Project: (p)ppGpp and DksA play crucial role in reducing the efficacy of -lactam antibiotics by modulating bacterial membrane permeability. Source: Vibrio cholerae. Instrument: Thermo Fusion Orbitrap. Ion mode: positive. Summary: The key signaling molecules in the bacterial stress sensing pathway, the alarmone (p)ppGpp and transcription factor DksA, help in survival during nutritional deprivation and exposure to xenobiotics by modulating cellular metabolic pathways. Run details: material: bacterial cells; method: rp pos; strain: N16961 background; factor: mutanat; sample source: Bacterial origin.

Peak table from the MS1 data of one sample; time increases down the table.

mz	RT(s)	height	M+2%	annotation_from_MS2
482.324	561	1.9e5	4
274.274	563	3.0e7	1
318.300	563	3.4e6	-
616.177	563	2.7e5	-
706.272	563	2.1e5	-
235.169	563	8.9e4	-
179.107	563	5.5e4	-
223.169	563	5.5e4	-
649.526	565	1.1e6	-
376.260	566	3.4e7	2	C21H34N3O3+
398.242	566	1.6e7	2
393.286	566	1.2e7	3
773.494	566	6.8e6	-
768.538	566	3.1e6	-
230.248	566	1.3e6	-
421.317	566	6.5e5	-
476.184	566	4.3e5	-
537.328	566	4.1e5	-
449.349	566	3.8e5	-
414.215	566	1.9e5	-
455.302	566	1.4e5	-
672.492	566	7.2e4	-
216.612	566	6.4e4	-
437.194	570	2.1e6	-
415.212	570	1.6e6	-
432.238	570	1.0e6	-
241.141	570	6.6e5	-	C11H22NaO4+
219.159	570	2.3e5	-	C11H23O4+
576.280	570	2.1e5	-	C30H42NO10+
311.185	572	2.9e5	-
251.128	572	2.5e5	-	C14H19O4+
273.110	572	2.3e5	-	C14H18NaO4+
333.167	572	2.2e5	-
277.180	572	1.6e5	-	C17H25O3+
460.269	572	1.1e5	-
415.317	572	5.5e4	-
317.172	573	3.5e5	-
583.255	573	2.3e5	-
449.149	573	1.8e5	-
286.310	573	5.2e4	-
295.191	575	2.4e5	-
288.290	575	2.4e5	-
379.282	575	6.9e4	-
371.316	575	5.4e4	-
201.125	575	5.1e4	-
304.300	577	2.1e6	-	C21H38N+
170.096	577	5.4e4	-
267.157	577	5.2e4	-
437.194	580	5.0e6	4
432.238	580	4.7e6	4
415.212	580	3.8e6	4
576.280	580	5.5e5	-	C30H42NO10+
149.096	580	5.1e5	-
460.269	580	3.4e5	-	C26H38NO6+
249.185	580	2.5e5	-	C16H25O2+
494.254	580	2.4e5	-	C29H36NO6+
453.167	580	1.9e5	-
502.280	580	1.0e5	-
488.301	580	1.0e5	-
548.285	580	7.9e4	-
119.086	580	6.7e4	-
281.138	580	5.9e4	-
504.259	580	5.3e4	-
195.102	582	1.5e5	-
181.159	582	1.0e5	-
239.162	584	1.8e5	-
233.154	584	1.2e5	-	C15H21O2+
412.321	584	6.0e4	-
273.110	584	5.2e4	-
302.306	586	1.6e7	-
369.311	586	4.4e5	-	C21H41N2O3+
293.175	586	1.7e5	-	C17H25O4+
315.157	586	1.2e5	-
272.258	586	9.4e4	-
256.300	587	1.4e5	-
300.290	587	1.1e5	-
228.196	587	8.2e4	-
251.126	587	7.4e4	-
286.274	587	6.1e4	-
760.486	587	5.7e4	-
258.279	589	2.0e6	-
392.254	589	3.9e5	-	C21H34N3O4+
414.236	589	3.8e5	-
179.143	589	1.8e5	-	C12H19O+
343.296	591	2.5e6	-	Lauramidopropyl betaine, C19H38N2O3 [M+H]+
851.398	591	2.4e5	-
846.442	591	1.9e5	-
243.135	593	9.1e4	-
199.169	595	5.5e5	-	C12H23O2+
221.151	595	5.0e5	-
316.321	595	3.8e5	-	C19H42NO2+
181.159	595	1.7e5	-
79.021	595	1.6e5	-
261.146	595	1.5e5	-
332.331	596	7.1e5	-	C23H42N [M]+
203.143	596	3.6e5	-	C14H19O+
225.125	596	1.2e5	-	C14H18NaO+
385.725	596	5.7e4	-
265.177	596	5.6e4	-
296.222	598	1.5e5	-
251.164	598	1.4e5	-	C15H23O3+
215.141	598	1.2e5	-
379.282	598	8.1e4	-
521.456	598	7.0e4	-
287.201	598	5.2e4	-
299.162	600	8.3e4	-
281.172	600	5.5e4	-
512.504	602	4.7e6	6	C32H66NO3+
235.169	602	5.5e5	-
277.180	602	3.0e5	-	C17H25O3+
354.337	602	9.8e4	-
738.504	603	5.0e5	-	C39H74NO8P [M+Na]+
193.159	603	3.7e5	-	C13H21O+
743.483	603	2.8e5	-	C38H73O10P [M+Na]+
377.738	603	1.4e5	-
508.340	603	7.2e4	-
330.337	605	2.8e7	2	C20H44NO2+
716.523	605	4.9e6	-	PE 34:2, C39H74NO8P [M+H]+
374.363	605	2.2e6	-
721.501	605	2.0e5	12	C38H73O10P [M+H]+
249.185	605	1.4e5	-
746.569	605	1.1e5	-
163.112	605	5.2e4	-
337.235	607	1.2e5	-
284.331	607	8.3e4	-
101.003	607	7.4e4	-
369.750	607	6.5e4	-
332.279	607	5.2e4	-
286.311	609	1.7e6	-
200.201	609	4.6e5	-
298.274	609	3.8e5	-	C18H36NO2+
550.447	609	3.1e5	-	C33H60NO5+
744.487	609	1.3e5	-
356.352	610	3.4e6	3
304.300	610	4.2e5	-
372.347	610	2.6e5	-
400.379	610	2.3e5	-	C24H50NO3+
424.246	610	9.0e4	-
634.444	610	8.6e4	-
394.329	610	7.2e4	-
706.502	612	2.6e5	10	C37H73NO9P+
267.172	612	2.1e5	-
298.310	612	1.7e5	-
289.154	612	1.2e5	-
74.097	612	1.2e5	-
388.342	612	1.0e5	-
678.507	612	7.3e4	-
301.141	614	1.8e6	-
279.159	614	1.7e6	-
344.316	614	1.2e6	-
549.488	614	4.6e5	6	C35H65O4+
149.023	614	2.4e5	-
311.126	614	2.4e5	-
205.086	614	1.7e5	-	C12H13O3+
738.528	614	1.6e5	-	C38H73O10P [M+NH4]+
312.326	614	1.6e5	-
324.217	614	7.1e4	-
337.136	614	5.8e4	-
372.275	614	5.2e4	-
367.282	616	4.7e5	-
345.300	616	9.9e4	-
362.327	616	8.6e4	-
398.242	616	8.2e4	-
371.327	618	8.8e5	-	Myristamidopropyl betaine, C21H43N2O3 [M]+
272.222	618	3.7e5	-
271.227	618	8.6e4	-
293.209	618	8.4e4	-
321.150	619	2.0e5	-
343.131	619	1.4e5	-
765.547	619	5.8e4	-
271.169	621	1.4e5	-
270.279	621	1.1e5	-
739.531	621	6.9e4	-
426.262	623	1.1e6	2
769.499	623	1.9e5	-	C40H75O10P [M+Na]+
448.244	623	7.0e4	-
285.242	623	5.7e4	-
771.515	623	5.2e4	-
358.368	625	1.2e7	3	C22H48NO2+
402.394	625	1.1e6	-
575.503	625	2.4e5	-
651.567	626	3.0e5	11	C39H75N2O5+
747.517	626	1.4e5	-	C40H76O10P+
680.486	626	1.2e5	10
221.190	626	6.9e4	-
577.520	626	6.7e4	-
428.410	626	5.2e4	-
718.539	628	1.6e6	10	PE 34:1, C39H76NO8P [M+H]+
314.342	628	4.9e5	-
692.513	628	3.1e5	-
712.489	628	2.8e5	8	C37H72NO8P [M+Na]+
315.157	628	1.5e5	-
293.175	628	1.2e5	-
364.731	628	1.1e5	-
740.520	628	1.1e5	12
663.454	628	8.7e4	26
378.747	628	5.7e4	-
205.159	630	4.3e5	-	C14H21O+
270.316	630	1.5e5	-	C18H40N+
328.321	630	1.5e5	-
123.081	630	9.1e4	-
704.486	630	7.4e4	-
298.347	630	6.2e4	-
466.535	630	5.1e4	-
452.277	632	4.7e6	3	LPE 16:1, C21H42NO7P [M+H]+
384.347	632	2.3e6	3	C23H46NO3+
338.342	632	7.6e5	2	C22H44NO+
474.259	632	3.0e5	-	C21H42NO7P [M+Na]+
545.416	632	5.7e4	-
789.669	632	5.5e4	-
406.329	634	9.5e5	3
486.379	634	1.4e5	-
416.374	634	8.4e4	-
321.240	634	6.4e4	-
372.347	635	9.8e5	-
543.400	635	2.1e5	-	C29H55N2O7+
690.507	637	4.8e6	-
744.554	637	8.5e5	-
309.204	637	3.1e5	-
335.165	637	2.7e5	-
357.147	637	1.8e5	-	C24H21O3+
311.258	637	1.6e5	-	C19H35O3+
764.544	637	1.3e5	-	PG 34:2, C40H75O10P [M+NH4]+
483.272	637	1.3e5	-
505.254	637	1.2e5	-
465.261	637	8.1e4	-
287.222	637	7.7e4	-
304.248	637	6.3e4	-
685.436	637	6.1e4	-
385.202	637	5.1e4	-
284.295	639	5.4e5	-
293.209	639	2.8e5	-
650.476	639	1.3e5	-	PE 29:0, C34H68NO8P [M+H]+
355.215	639	1.0e5	-
377.197	639	6.6e4	-
554.551	639	6.1e4	-
259.206	641	1.2e5	-
594.582	641	1.2e5	-	C38H76NO3+
450.379	643	9.8e4	-
381.298	644	2.6e6	3
341.305	644	1.5e6	-	C21H41O3+
359.316	644	5.3e5	-	MG 18:0, C21H42O4 [M+H]+
455.334	644	3.1e5	-
415.342	644	1.2e5	-
443.268	644	9.4e4	-
376.342	644	9.1e4	-
228.232	644	5.8e4	-
421.223	644	5.5e4	-
319.284	644	5.5e4	-
364.261	646	4.3e5	-
399.358	646	2.9e5	-
423.241	646	1.6e5	-
445.223	646	1.0e5	-
321.240	646	9.3e4	-
299.258	646	9.3e4	-
440.268	646	5.9e4	-
313.274	648	6.1e4	-
371.258	648	6.0e4	-
303.232	648	5.4e4	-
688.491	650	8.0e6	-
456.441	650	7.2e5	4	C28H58NO3+
686.473	650	4.0e5	-	C35H70NO8P [M+Na]+
256.264	650	3.5e5	-
363.723	650	1.5e5	-
283.263	650	9.2e4	-
664.491	651	1.1e7	9	PE 30:0, C35H70NO8P [M+H]+
710.473	651	3.0e5	-
351.723	651	2.1e5	-
355.734	651	5.8e4	-
359.747	651	5.4e4	-
463.303	653	7.0e4	-
766.533	653	5.5e4	-
683.434	653	5.4e4	-
419.277	653	5.2e4	-
325.235	655	5.7e5	-
590.426	655	9.5e4	-
634.453	655	9.2e4	-
678.480	655	7.6e4	-
546.400	655	7.6e4	-
722.505	655	7.2e4	-
507.329	655	7.0e4	-
595.382	655	6.9e4	-
639.408	655	6.7e4	-
551.355	655	6.5e4	-
502.374	655	6.1e4	-
727.461	655	5.4e4	-
371.163	657	5.7e4	-
285.242	657	5.6e4	-
261.221	657	5.3e4	-
662.476	659	2.4e6	-
349.181	659	1.1e5	-
684.457	659	8.1e4	-
310.311	660	1.5e5	-
429.319	660	1.4e5	-
605.423	660	1.1e5	-
640.624	660	9.2e4	-
428.337	660	8.3e4	-
424.363	660	8.2e4	-
257.267	660	5.8e4	-
480.309	662	7.0e5	-	LPE 18:1, C23H46NO7P [M+H]+
512.416	662	1.9e5	-	C26H58NO8+
556.442	662	1.8e5	-
468.390	662	1.6e5	-
600.468	662	1.5e5	-
473.345	662	1.5e5	-
517.371	662	1.5e5	-
496.340	662	1.4e5	-
561.397	662	1.4e5	-
644.494	662	1.1e5	-
451.363	662	8.7e4	-
649.450	662	8.6e4	-
495.389	662	6.4e4	-
336.326	662	6.0e4	-
539.416	662	6.0e4	-
693.477	662	5.6e4	-
381.298	664	2.8e7	3
454.293	664	1.2e7	3	LPE 16:0, C21H44NO7P [M+H]+
739.606	664	6.6e6	12
376.342	664	5.6e6	2	MG 18:0, C21H42O4 [M+NH4]+
397.272	664	4.2e5	7
557.444	664	3.3e5	-
459.240	664	2.0e5	37
476.275	664	1.7e5	-
404.374	664	8.6e4	-
785.599	664	5.3e4	-
359.316	666	6.8e6	2	MG 18:0, C21H42O4 [M+H]+
692.523	666	2.9e6	9	PE 32:0, C37H74NO8P [M+H]+
341.305	666	2.4e6	2	C21H41O3+
443.268	666	5.5e5	3
730.538	666	3.7e5	19	PE 35:2, C40H76NO8P [M+H]+
427.291	666	2.6e5	11
721.558	666	1.2e5	-
549.956	666	1.1e5	-
565.429	666	1.0e5	-
801.576	666	1.0e5	-
378.290	666	8.1e4	-
267.268	666	7.5e4	-
642.603	666	6.4e4	-
596.598	667	3.6e6	9	C38H78NO3+
624.629	667	1.1e6	-	C40H82NO3+
537.395	667	5.8e5	4
718.632	667	3.2e5	-
626.636	667	1.1e5	-
615.496	667	6.3e4	-
338.342	669	6.7e6	3
360.324	669	5.4e5	-
284.295	669	5.3e5	-	C18H38NO+
675.676	669	9.4e4	-
416.356	669	9.0e4	-
714.505	669	8.2e4	-
494.566	669	6.7e4	-
385.293	669	6.5e4	-
341.266	669	6.4e4	-
484.473	671	1.5e6	5	C30H62NO3+
680.487	671	5.5e4	-
480.309	673	8.0e6	4	LPE 18:1, C23H46NO7P [M+H]+
502.290	673	4.1e5	-	LPE 18:1, C23H46NO7P [M+Na]+
625.632	674	4.6e5	-
690.497	674	2.3e5	-
710.473	674	1.9e5	-
344.316	674	1.1e5	-
636.460	676	7.9e5	8	PE 28:0, C33H66NO8P [M+H]+
532.439	676	3.0e5	5
660.460	676	2.8e5	-	PE 30:2, C35H66NO8P [M+H]+
584.561	676	1.5e5	9	C36H74NO4+
582.582	676	5.8e4	-
515.413	678	3.2e5	6
720.554	678	2.6e5	-	PE 34:0, C39H78NO8P [M+H]+
678.470	678	1.0e5	-
393.240	678	8.5e4	-
485.287	680	3.0e5	-
746.570	680	2.6e5	11
467.277	680	2.4e5	-
570.457	680	2.1e5	-
507.269	680	1.9e5	-
575.413	680	1.6e5	-
614.484	680	1.6e5	-
704.522	680	1.5e5	10	PE 33:1, C38H74NO8P [M+H]+
619.439	680	1.2e5	-
658.510	680	1.0e5	-
394.353	680	7.0e4	-
449.266	680	6.6e4	-
702.536	680	6.4e4	-
553.431	680	6.3e4	-
663.465	680	5.2e4	-
707.491	680	5.1e4	-
540.535	681	7.9e6	7	C34H70NO3+
409.329	681	5.1e5	3
443.334	681	2.8e5	-
526.431	681	2.7e5	-
482.405	681	2.6e5	-	C25H56NO7+
487.361	681	2.5e5	-
531.387	681	1.9e5	-
612.592	681	1.7e5	10	C38H78NO4+
438.379	681	1.6e5	-
597.520	681	1.5e5	-
404.373	681	1.4e5	-
387.347	681	1.2e5	-
399.308	681	1.2e5	-
465.379	681	1.0e5	-
